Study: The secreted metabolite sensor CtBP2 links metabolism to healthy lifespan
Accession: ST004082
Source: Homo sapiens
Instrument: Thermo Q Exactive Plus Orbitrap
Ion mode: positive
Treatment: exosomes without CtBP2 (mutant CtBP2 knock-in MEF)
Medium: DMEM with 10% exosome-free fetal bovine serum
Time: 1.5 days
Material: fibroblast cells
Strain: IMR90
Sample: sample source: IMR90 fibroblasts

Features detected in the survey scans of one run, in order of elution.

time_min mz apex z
6.33 123.014 1.4e4 -
6.33 156.042 1.2e4 -
6.33 146.117 4.7e4 -
6.33 194.139 2.1e4 2
6.34 168.979 4.5e4 -
6.34 180.979 1.5e4 -
6.34 180.100 1.3e4 -
6.35 187.144 2.3e4 2
6.36 147.121 8.3e4 1
6.36 229.129 2.9e4 -
6.37 141.066 1.5e4 -
6.38 148.097 4.6e4 -
6.38 401.286 2.6e4 1
6.39 113.060 1.2e4 -
6.39 221.170 6.5e4 2
6.39 396.197 3.3e4 1
6.39 188.115 2.0e4 2
6.39 141.091 1.5e4 -
6.40 222.170 1.3e4 -
6.42 194.103 1.3e4 -
6.43 157.086 1.2e4 -
6.43 61.040 1.2e4 -
6.44 69.113 4.6e4 -
6.44 181.107 3.9e4 -
6.44 361.207 1.7e4 -
6.44 177.069 1.7e4 -
6.44 195.123 1.4e4 -
6.45 196.095 2.9e4 2
6.45 182.995 1.4e4 -
6.46 164.128 2.9e4 -
6.46 485.358 2.6e4 1
6.46 185.589 1.3e4 2
6.47 150.112 6.5e4 -
6.48 206.600 3.4e4 2
6.49 203.102 2.9e4 -
6.49 113.060 1.2e4 -
6.50 144.102 5.2e4 -
6.50 743.102 4.0e4 1
6.50 104.071 2.3e4 -
6.50 294.860 2.2e4 3
6.50 195.111 2.2e4 -
6.50 216.632 1.8e4 2
6.51 146.092 1.2e5 1
6.51 137.029 5.6e4 1
6.51 104.107 5.3e4 -
6.51 168.979 4.8e4 -
6.51 147.113 4.3e4 -
6.51 175.119 3.8e4 -
6.51 139.050 3.2e4 -
6.51 119.019 2.2e4 -
6.51 151.045 2.1e4 -
6.51 136.953 1.6e4 -
6.51 258.002 1.4e4 -
6.52 173.092 6.1e4 1
6.52 188.115 4.4e4 2
6.52 134.081 2.4e4 -
6.52 375.223 1.7e4 -
6.52 340.464 1.2e4 3
6.52 212.618 7.3e4 -
6.52 451.239 3.4e4 -
6.52 141.091 1.4e4 -
6.52 213.607 1.4e4 -
6.52 527.568 1.2e4 -
6.53 118.086 1.4e5 -
6.53 243.157 2.9e4 -
6.53 120.065 2.6e4 -
6.53 465.230 2.5e4 -
6.53 424.228 1.7e4 -
6.54 273.119 2.1e4 -
6.54 114.091 1.4e4 -
6.55 77.036 1.0e5 -
6.55 280.022 6.6e4 -
6.55 280.175 3.3e4 1
6.55 74.565 3.2e4 -
6.55 167.092 2.2e4 -
6.55 250.128 2.1e4 -
6.55 248.072 1.6e4 -
6.55 175.964 1.4e4 -
6.55 354.046 1.4e4 -
6.55 264.050 1.3e4 -
6.55 250.996 1.2e4 -
6.55 479.245 1.2e4 -
6.56 65.060 1.3e5 -
6.56 478.264 1.5e4 -
6.57 262.128 1.9e4 1
6.57 234.133 1.6e4 -
6.57 246.133 1.4e4 -
6.57 236.112 1.3e4 -
6.57 325.093 1.3e4 -
6.58 118.086 1.4e5 -
6.58 276.144 3.1e4 -
6.58 224.128 2.4e4 1
6.58 74.565 1.8e4 -
6.58 77.557 1.8e4 -
6.58 98.021 1.8e4 -
6.58 210.133 1.7e4 -
6.58 113.995 1.7e4 -
6.58 232.118 1.3e4 -
6.58 264.144 2.2e4 1
6.58 290.159 1.6e4 -
